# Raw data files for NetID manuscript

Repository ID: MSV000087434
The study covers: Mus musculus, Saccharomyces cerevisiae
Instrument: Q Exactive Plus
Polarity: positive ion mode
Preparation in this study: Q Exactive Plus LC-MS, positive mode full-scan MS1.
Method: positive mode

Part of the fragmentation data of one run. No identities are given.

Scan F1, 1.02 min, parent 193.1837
strong (>30%): 83.060 148.087
medium (5-30%): 81.045 82.053 95.060 111.055 112.063 113.080 113.089 122.071 128.099 157.098 165.113
weak (<5%): 121.076

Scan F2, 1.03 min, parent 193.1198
strong (>30%): 83.060 148.087
medium (5-30%): 81.045 82.053 95.060 110.071 111.055 112.063 113.080 115.964 122.071 128.099 157.098 165.113

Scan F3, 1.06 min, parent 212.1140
strong (>30%): 58.065 70.065 91.054 95.060 95.085 108.081 110.071 130.123 158.071 185.082
medium (5-30%): 81.070 83.085 88.058 138.094

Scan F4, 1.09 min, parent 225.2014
strong (>30%): 82.053 83.060
medium (5-30%): 69.070 81.045 81.070 93.070 95.060 95.085 122.984 135.080 139.096 143.064 180.102 207.133

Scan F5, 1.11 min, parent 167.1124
strong (>30%): 81.045 121.076 122.071 139.097
medium (5-30%): 79.054 93.070 95.060 107.060 107.085 125.071 139.123 149.071 149.081 150.066

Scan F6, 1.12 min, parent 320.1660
strong (>30%): 58.065 91.054
medium (5-30%): 69.070 141.078 154.086 228.232
weak (<5%): 55.055 57.070 81.070 83.085 84.081 109.065

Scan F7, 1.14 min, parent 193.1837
strong (>30%): 83.060 148.087
medium (5-30%): 81.045 82.053 88.076 95.060 111.055 112.063 115.964 122.071 128.099 133.975 157.098 165.113

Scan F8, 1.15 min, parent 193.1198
strong (>30%): 83.060
medium (5-30%): 81.045 88.076 95.060 111.055 112.063 113.080 115.964 122.071 128.099 133.975 148.087 157.098 165.113

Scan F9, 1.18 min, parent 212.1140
strong (>30%): 58.065 91.054 95.085 110.071 130.123 185.082
medium (5-30%): 72.081 83.085 88.058 95.060 108.081 124.087 138.094 158.071

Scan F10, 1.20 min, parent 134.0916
strong (>30%): 80.049 81.070 86.096 87.074 87.082 107.060
medium (5-30%): 59.068 72.081 79.054 88.058 93.045 105.092 106.065 116.107

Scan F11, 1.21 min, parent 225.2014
strong (>30%): 82.053 83.060
medium (5-30%): 81.045 91.054 93.070 95.060 95.085 109.101 122.984 135.080 152.107 163.075 180.102 207.133

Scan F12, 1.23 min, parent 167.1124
strong (>30%): 81.045 107.085 121.076 122.071 139.097 139.123
medium (5-30%): 81.070 93.070 95.060 107.060 109.065 125.071 149.071 149.081

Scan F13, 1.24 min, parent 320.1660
strong (>30%): 58.065 91.054
medium (5-30%): 141.078 154.086 228.232
weak (<5%): 55.054 57.070 69.070 81.070 83.085 84.081 92.057 96.995 109.065

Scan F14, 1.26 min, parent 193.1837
strong (>30%): 83.060
medium (5-30%): 81.045 88.076 95.060 111.055 112.063 115.964 122.071 128.099 133.975 148.087 150.066 156.991 165.113

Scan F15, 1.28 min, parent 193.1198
strong (>30%): 83.060 148.087
medium (5-30%): 81.045 88.076 95.060 111.055 112.063 115.964 122.071 128.099 133.975 150.066 156.991 165.113

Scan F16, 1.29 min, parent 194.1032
strong (>30%): 81.045 83.060 91.054 95.060 95.085 135.044 138.993 148.112 149.060 166.086 194.103
medium (5-30%): 58.065 108.056 176.107

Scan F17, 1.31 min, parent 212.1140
strong (>30%): 58.065 91.054 108.081 110.071 130.123
medium (5-30%): 69.070 72.081 81.070 83.085 94.065 95.085 119.060 158.071 185.082

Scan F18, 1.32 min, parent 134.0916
strong (>30%): 80.049 81.070 86.096 87.074 87.082 107.060
medium (5-30%): 59.060 70.065 72.081 79.054 93.045 105.092 106.065 116.107

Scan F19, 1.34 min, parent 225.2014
strong (>30%): 82.053 83.060 135.080 180.102
medium (5-30%): 67.054 81.070 83.085 93.070 95.060 95.086 107.086 109.101 122.984 163.075

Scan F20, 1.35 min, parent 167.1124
strong (>30%): 81.045 93.070 107.086 109.065 121.076 122.071 139.097 139.123 149.071
medium (5-30%): 79.054 81.070 95.060 125.071 150.066

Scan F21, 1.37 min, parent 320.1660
strong (>30%): 58.065 91.054
medium (5-30%): 141.078 154.086 228.232
weak (<5%): 55.055 69.070 81.070 83.085 84.081 96.995 109.065 183.174 212.237

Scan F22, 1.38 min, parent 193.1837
strong (>30%): 83.060 115.964
medium (5-30%): 81.045 88.076 95.060 111.055 112.063 122.071 128.099 133.975 148.087 150.066 156.991 165.113

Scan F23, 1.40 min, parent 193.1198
strong (>30%): 83.060 115.964 148.087
medium (5-30%): 72.081 81.045 88.076 95.060 111.055 112.063 116.972 122.071 133.975 156.991 165.113

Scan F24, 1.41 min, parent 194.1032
strong (>30%): 69.045 91.054 95.060 95.085 135.044 148.112 149.060 166.086 194.102
medium (5-30%): 58.065 81.045 83.060 138.993 176.107

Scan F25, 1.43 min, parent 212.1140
strong (>30%): 58.065 91.054 95.085 110.071 119.060 130.123
medium (5-30%): 55.055 72.081 81.070 83.085 93.070 94.065 108.081 185.082

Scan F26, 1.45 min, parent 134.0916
strong (>30%): 80.049 81.070 86.096 87.074 87.082 107.060
medium (5-30%): 59.060 59.068 72.081 79.054 88.058 93.045 106.065 116.107

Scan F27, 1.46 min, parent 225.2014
strong (>30%): 82.053 83.060 122.984 135.080
medium (5-30%): 67.054 81.070 83.085 93.070 95.060 95.085 107.086 109.101 163.075 180.102

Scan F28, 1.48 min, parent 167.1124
strong (>30%): 81.045 81.070 107.085 121.076 122.071 124.087 126.128 139.097 139.123
medium (5-30%): 69.045 79.054 93.070 149.023 149.071

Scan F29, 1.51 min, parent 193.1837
strong (>30%): 83.060 115.964 133.975
medium (5-30%): 72.081 81.045 88.076 95.060 111.055 112.063 116.972 122.071 148.087 156.991 165.113

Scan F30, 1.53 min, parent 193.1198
strong (>30%): 83.060 115.964 133.975 148.087
medium (5-30%): 81.045 88.076 95.060 111.055 112.063 116.972 122.071 150.066 156.991 165.113

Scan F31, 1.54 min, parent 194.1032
strong (>30%): 91.054 95.060 95.085 135.044 149.060 166.086
medium (5-30%): 58.065 69.045 81.045 83.060 138.993 148.112 176.107 194.103

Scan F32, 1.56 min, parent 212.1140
strong (>30%): 58.065 91.054 95.085 108.081 110.071 119.060 130.123
medium (5-30%): 55.055 67.054 69.070 72.081 83.085 94.065 185.082

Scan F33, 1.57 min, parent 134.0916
strong (>30%): 80.049 81.070 86.096 87.074 87.082 107.060
medium (5-30%): 70.065 72.081 79.054 88.058 93.045 98.096 106.065 116.107

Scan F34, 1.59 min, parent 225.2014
strong (>30%): 69.070 82.052 83.060 93.070 95.085 122.984 135.080 180.102
medium (5-30%): 91.054 95.060 109.101 137.096 152.107 163.075

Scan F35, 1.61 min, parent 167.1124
strong (>30%): 69.045 79.054 81.045 81.070 93.070 107.085 121.076 122.071 125.090 126.128 139.097 139.123 149.071
medium (5-30%): 149.023

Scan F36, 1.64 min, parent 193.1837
strong (>30%): 83.060 115.964 133.975 148.087
medium (5-30%): 81.045 88.076 95.060 95.085 111.055 112.063 116.972 122.071 156.991 165.113

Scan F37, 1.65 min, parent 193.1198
strong (>30%): 83.060 95.060 115.964 133.975 148.087
medium (5-30%): 81.045 88.076 111.055 112.063 115.054 116.972 122.071 156.991 165.113

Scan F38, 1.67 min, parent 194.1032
strong (>30%): 58.065 91.054 95.060 95.085 135.044 149.060 166.086
medium (5-30%): 69.045 81.045 83.060 138.993 148.112 176.107 194.103

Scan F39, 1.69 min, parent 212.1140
strong (>30%): 58.065 91.054 130.123
medium (5-30%): 55.055 67.054 69.070 72.081 81.070 94.065 95.085 108.081 110.071 119.060 123.080

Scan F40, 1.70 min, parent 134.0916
strong (>30%): 80.049 81.070 86.096 87.074 87.082 107.060
medium (5-30%): 70.065 72.081 79.054 88.058 88.076 93.045 106.065 116.107

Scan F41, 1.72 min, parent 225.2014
strong (>30%): 82.052 83.060 93.070 95.086 107.085 109.101 122.984 135.080 163.075 180.102
medium (5-30%): 81.070 83.085 91.054 152.107

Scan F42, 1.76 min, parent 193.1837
strong (>30%): 83.060 95.060 115.964 133.975 148.087
medium (5-30%): 88.076 111.055 112.063 116.972 122.071 134.081 150.066 156.991 165.113

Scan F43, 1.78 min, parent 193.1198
strong (>30%): 83.060 95.060 115.964 133.975 148.087
medium (5-30%): 81.045 88.076 91.054 111.055 112.063 116.972 122.071 156.991 165.113

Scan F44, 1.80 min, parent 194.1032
strong (>30%): 91.054 95.060 95.085 135.044 149.060 166.086
medium (5-30%): 58.065 70.065 72.081 81.045 110.060 148.112 176.107 194.103

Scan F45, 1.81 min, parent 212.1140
strong (>30%): 58.065 91.054 108.081 130.123
medium (5-30%): 55.055 67.054 69.070 72.081 83.085 95.086 110.071 119.060 123.080 185.082

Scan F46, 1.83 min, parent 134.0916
strong (>30%): 80.049 81.070 86.096 87.074 87.082 107.060
medium (5-30%): 59.068 72.081 79.054 93.045 98.096 105.092 106.065 116.107

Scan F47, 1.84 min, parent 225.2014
strong (>30%): 69.070 81.070 82.053 83.060 83.086 91.054 93.070 95.085 100.112 107.085 109.101 122.984 135.080 180.102

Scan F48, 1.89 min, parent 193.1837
strong (>30%): 83.060 115.964 133.975 148.087 156.991
medium (5-30%): 69.070 81.045 88.076 95.060 111.055 112.063 116.972 122.071 134.081

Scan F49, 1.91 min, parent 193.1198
strong (>30%): 83.060 95.060 115.964 133.975
medium (5-30%): 69.070 88.076 91.054 111.055 112.063 116.972 122.071 148.087 156.991 165.113

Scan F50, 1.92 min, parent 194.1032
strong (>30%): 58.065 91.054 95.060 95.085 135.044 149.060 166.086
medium (5-30%): 67.054 72.081 121.059 121.065 138.993 148.112 176.107

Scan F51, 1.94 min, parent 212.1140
strong (>30%): 58.065 91.054 108.081
medium (5-30%): 55.055 57.070 67.054 69.070 72.081 83.085 95.085 110.071 119.060 120.081 130.123

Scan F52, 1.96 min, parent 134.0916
strong (>30%): 80.049 81.070 86.096 87.074 107.060
medium (5-30%): 59.068 72.081 79.054 87.082 88.058 93.045 106.065 116.107
weak (<5%): 70.065

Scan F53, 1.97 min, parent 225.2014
strong (>30%): 82.052 83.060 91.054 93.070 95.085 107.085 109.101 122.984 135.080 137.096 152.107 163.075 180.102
medium (5-30%): 96.995

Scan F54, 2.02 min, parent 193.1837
strong (>30%): 83.060 95.060 115.964 133.975 148.087 156.991
medium (5-30%): 81.045 88.076 91.054 111.055 112.063 116.972 122.071 165.113

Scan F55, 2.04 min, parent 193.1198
strong (>30%): 83.060 95.060 115.964 116.972 133.975 148.087 156.991
medium (5-30%): 81.045 88.076 111.055 112.063 122.071 134.081 165.113

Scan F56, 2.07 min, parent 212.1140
strong (>30%): 58.065 91.054
medium (5-30%): 55.055 69.070 81.070 83.085 93.070 95.086 108.081 110.071 120.081 123.080 130.123 179.889

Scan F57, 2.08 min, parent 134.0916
strong (>30%): 81.070 86.096 87.074 107.060
medium (5-30%): 72.081 79.054 80.049 87.082 93.045 98.096 106.065 116.107
weak (<5%): 70.065 88.058

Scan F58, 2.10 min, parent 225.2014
strong (>30%): 81.070 82.053 83.060 93.070 95.086 107.085 109.101 122.984 135.080 137.096 152.107 163.075 180.102
medium (5-30%): 83.086

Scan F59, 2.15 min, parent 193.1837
strong (>30%): 83.060 115.964 116.972 133.975 156.991
medium (5-30%): 69.070 88.076 95.060 111.055 112.063 122.071 134.081 148.087 150.066

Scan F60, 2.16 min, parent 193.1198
strong (>30%): 83.060 115.964 116.972 133.975 156.991
medium (5-30%): 88.076 95.060 111.055 112.063 122.071 134.081 148.087 148.962 165.113

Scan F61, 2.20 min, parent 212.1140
strong (>30%): 58.065 91.054
medium (5-30%): 55.055 67.054 69.070 72.081 81.070 83.085 95.085 108.081 110.071 120.081 130.123 166.086

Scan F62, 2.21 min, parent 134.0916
strong (>30%): 81.070 86.096 87.074 107.060
medium (5-30%): 59.068 72.081 79.054 80.049 87.082 88.058 93.045 98.096 106.065 116.107

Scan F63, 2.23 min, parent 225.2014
strong (>30%): 67.054 69.070 82.053 83.060 83.085 91.054 93.070 95.085 107.085 109.101 122.984 135.080 163.075 180.102

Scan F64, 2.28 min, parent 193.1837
strong (>30%): 83.060 95.060 115.964 116.972 133.975 156.991
medium (5-30%): 69.070 88.076 95.085 111.055 112.063 122.071 134.081 148.087

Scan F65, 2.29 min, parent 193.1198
strong (>30%): 83.060 95.060 115.964 116.972 133.975 156.991
medium (5-30%): 69.070 88.076 91.054 111.055 112.063 122.071 134.081 148.087

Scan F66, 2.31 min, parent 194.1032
strong (>30%): 91.054 95.060 95.085 135.044 149.060 166.086
medium (5-30%): 56.050 58.065 67.054 93.070 112.076 121.065 148.112 176.107

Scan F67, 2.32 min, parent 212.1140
strong (>30%): 58.065 91.054 108.081
medium (5-30%): 55.055 57.070 67.054 69.070 72.081 81.070 83.085 93.070 95.086 130.123 185.082

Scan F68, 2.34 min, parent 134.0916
strong (>30%): 81.070 86.096 87.074 107.060
medium (5-30%): 72.081 79.054 80.049 87.082 93.045 106.065 116.107
weak (<5%): 70.065 90.091 98.096

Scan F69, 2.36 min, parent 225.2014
strong (>30%): 67.054 69.070 82.053 83.060 83.085 93.070 95.085 109.101 122.984 135.080 137.096 152.107 163.075 180.102

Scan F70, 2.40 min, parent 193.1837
strong (>30%): 83.060 115.964 116.972 133.975 148.087 156.991
medium (5-30%): 69.070 81.070 95.060 95.085 107.085 109.101 111.055 122.071

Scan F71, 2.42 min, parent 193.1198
strong (>30%): 83.060 95.060 115.964 116.972 133.975 148.087 156.991
medium (5-30%): 69.070 81.070 91.054 111.055 119.086 122.071 148.962

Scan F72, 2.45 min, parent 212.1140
strong (>30%): 58.065 91.054
medium (5-30%): 55.055 57.070 67.054 69.070 72.081 81.070 83.085 95.085 108.081 110.071 130.123 185.082

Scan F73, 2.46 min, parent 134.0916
strong (>30%): 81.070 86.096 87.074 107.060
medium (5-30%): 72.081 79.054 80.049 87.082 93.045 106.065 116.107
weak (<5%): 59.068 70.055 105.092

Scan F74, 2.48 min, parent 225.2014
strong (>30%): 83.060 91.057 93.054 135.080 207.032 209.011

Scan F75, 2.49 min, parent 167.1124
strong (>30%): 81.045 107.085 122.071 126.128 138.115 139.123 149.023
medium (5-30%): 79.054 93.070 98.096 102.956 121.101 139.097 151.024

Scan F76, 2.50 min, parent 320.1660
strong (>30%): 58.065 91.054
medium (5-30%): 228.232
weak (<5%): 55.055 69.070 83.085 92.058 141.078 154.086

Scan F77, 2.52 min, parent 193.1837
strong (>30%): 67.054 69.070 81.070 83.060 95.086 115.964 122.071 133.975 156.991 169.035 170.034 172.031
medium (5-30%): 95.060 109.101

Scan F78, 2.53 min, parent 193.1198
strong (>30%): 81.070 83.060 95.085 115.964 133.975 170.034
medium (5-30%): 59.068 67.054 95.060 109.101 156.991 169.035 170.038 172.031

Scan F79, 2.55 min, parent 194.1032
strong (>30%): 91.054 95.085 166.086 171.014 171.031
medium (5-30%): 58.065 67.054 93.070 95.060 135.044 148.112 149.060 173.028 176.107

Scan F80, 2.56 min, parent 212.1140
strong (>30%): 58.065 91.054
medium (5-30%): 55.055 57.070 67.054 69.070 72.081 81.070 83.085 95.085 108.081 110.071 130.123 185.082

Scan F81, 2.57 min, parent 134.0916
strong (>30%): 81.070 86.096 87.074 107.060
medium (5-30%): 70.065 72.081 79.054 80.049 87.082 88.058 93.045 106.065 106.073 116.107

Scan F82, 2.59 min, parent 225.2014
strong (>30%): 91.057 93.054 207.032 209.029
medium (5-30%): 69.070 95.085 114.073 209.011 211.008

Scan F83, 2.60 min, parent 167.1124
strong (>30%): 79.054 81.070 91.057 93.070 97.065 107.085 109.065 121.101 139.123 149.045 151.024
medium (5-30%): 69.070 95.049 149.023

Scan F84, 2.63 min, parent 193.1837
strong (>30%): 67.054 81.070 91.054 93.070 95.085 105.070 107.085 109.101 115.964 119.086 123.080 133.101 133.975 170.034

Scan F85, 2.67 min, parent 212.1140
strong (>30%): 55.055 58.065 81.070 83.085 91.054 95.085 130.123
medium (5-30%): 57.070 67.054 69.070 88.076 93.070 108.081 152.115

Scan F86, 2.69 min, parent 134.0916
strong (>30%): 81.070 86.096 87.074 107.060
medium (5-30%): 72.081 79.054 80.049 87.054 87.082 93.045 106.065 106.073 107.085 116.107

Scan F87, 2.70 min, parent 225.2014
strong (>30%): 67.054 69.070 81.070 91.057 93.070 95.085 105.070 107.085 109.065 109.101 119.086 121.101 123.080 137.096

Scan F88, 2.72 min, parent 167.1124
strong (>30%): 79.054 81.070 91.054 93.070 97.065 105.070 107.049 107.085 109.065 121.065 121.101 139.075 139.123
medium (5-30%): 69.070

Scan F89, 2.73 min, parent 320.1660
strong (>30%): 58.065 91.054
medium (5-30%): 119.049 163.075 228.232
weak (<5%): 55.055 57.070 69.070 81.070 83.085 85.065 95.085 97.065 154.086

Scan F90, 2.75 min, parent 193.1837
strong (>30%): 81.070 93.070 95.085 105.070 107.085 109.101 115.964 119.086 120.052 123.080 133.101 135.080 147.117 151.112

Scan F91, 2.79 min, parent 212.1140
strong (>30%): 58.065 69.070 81.070 83.085 91.054 95.085
medium (5-30%): 55.055 57.070 67.054 107.086 108.081 109.101 130.123 152.115
